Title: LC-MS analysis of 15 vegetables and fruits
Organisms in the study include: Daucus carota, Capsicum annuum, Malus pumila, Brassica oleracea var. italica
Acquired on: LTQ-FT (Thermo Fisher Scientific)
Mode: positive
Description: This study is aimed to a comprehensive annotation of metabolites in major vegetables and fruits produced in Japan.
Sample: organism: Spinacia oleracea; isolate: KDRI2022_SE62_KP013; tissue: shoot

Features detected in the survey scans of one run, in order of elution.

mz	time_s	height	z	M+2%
679.303	3094	1.5e6	1	9
697.380	3094	2.0e5	1	-
503.336	3120	1.4e6	1	6
457.331	3120	1.2e6	1	5
679.367	3120	8.4e5	1	11
649.394	3120	5.2e5	1	11
1119.523	3120	4.4e5	1	23
1397.625	3120	4.2e5	1	32
957.469	3120	4.0e5	1	17
587.218	3120	3.7e5	1	6
811.408	3120	3.0e5	1	-
439.320	3120	2.7e5	1	-
661.357	3120	2.3e5	1	11
765.297	3124	3.2e6	1	12
825.428	3134	6.8e5	1	16
1265.582	3134	2.8e5	1	27
763.282	3145	1.3e6	1	-
677.351	3145	1.1e6	1	-
609.145	3145	6.4e5	1	8
709.308	3145	4.5e5	1	-
667.151	3157	2.4e5	1	-
1022.791	3162	2.0e5	3	-
665.389	3168	2.6e5	1	-
753.404	3170	2.2e5	-	-
1282.608	3173	2.2e5	1	36
457.331	3178	1.5e6	1	6
825.428	3178	9.4e5	1	15
1265.581	3178	8.1e5	1	27
649.394	3178	6.8e5	1	10
811.407	3178	3.5e5	1	16
957.469	3178	3.5e5	1	19
439.320	3178	3.5e5	1	-
1119.523	3178	3.2e5	1	24
485.326	3178	2.2e5	1	-
503.336	3182	1.8e6	1	8
679.367	3182	1.2e6	1	10
653.134	3182	3.9e5	1	-
609.144	3182	3.3e5	1	-
661.357	3182	2.9e5	1	-
807.345	3193	3.3e6	1	-
487.341	3193	2.6e5	1	-
1133.537	3198	5.0e5	1	25
1150.567	3198	2.2e5	1	30
987.479	3198	1.9e5	-	-
538.218	3222	8.1e5	1	8
507.113	3235	5.3e5	1	-
839.407	3238	5.9e5	1	14
825.390	3246	3.4e6	1	14
749.373	3246	2.9e5	1	15
807.382	3246	2.7e5	1	-
987.445	3246	2.3e5	1	17
661.287	3251	3.7e5	1	-
345.060	3254	8.5e5	1	-
521.166	3254	2.3e5	-	-
521.091	3257	5.0e7	1	6
1041.180	3261	1.1e6	1	19
839.369	3272	2.9e6	1	14
793.363	3272	4.6e5	1	-
503.336	3290	9.5e5	1	6
677.282	3290	3.4e5	1	-
679.366	3294	5.6e5	1	12
1439.634	3297	4.2e5	1	33
849.426	3297	2.8e5	1	11
1440.135	3297	2.0e5	2	-
629.228	3300	3.8e5	1	6
1145.538	3300	2.6e5	1	-
1277.579	3300	2.0e5	-	-
522.223	3313	4.8e5	1	5
455.352	3332	2.5e5	1	-
631.384	3332	2.5e5	1	-
649.394	3336	7.1e5	1	10
457.331	3338	7.4e5	1	6
679.364	3338	5.9e5	1	-
825.428	3338	4.6e5	1	14
1307.594	3338	4.1e5	1	30
335.133	3338	2.1e5	1	-
661.288	3346	6.6e5	1	-
505.097	3357	9.8e6	1	6
675.266	3357	4.7e5	1	-
535.108	3367	2.8e7	1	6
1069.211	3370	1.2e6	1	18
359.076	3370	7.2e5	1	-
487.341	3370	3.3e5	1	11
823.374	3372	5.3e6	1	14
841.386	3372	3.0e5	1	-
747.359	3375	6.0e5	1	-
593.114	3375	4.5e5	1	-
1002.455	3381	2.4e5	1	20
805.327	3388	7.0e5	1	12
733.379	3399	8.4e5	1	12
791.385	3399	8.0e5	1	14
809.396	3406	3.1e6	1	15
455.352	3406	5.2e5	1	-
988.475	3406	2.9e5	1	17
971.447	3409	1.5e6	1	17
344.149	3415	3.3e5	1	-
805.328	3415	2.6e5	-	-
676.370	3421	2.2e5	1	-
1409.628	3428	4.5e5	1	33
1277.581	3428	3.8e5	1	30
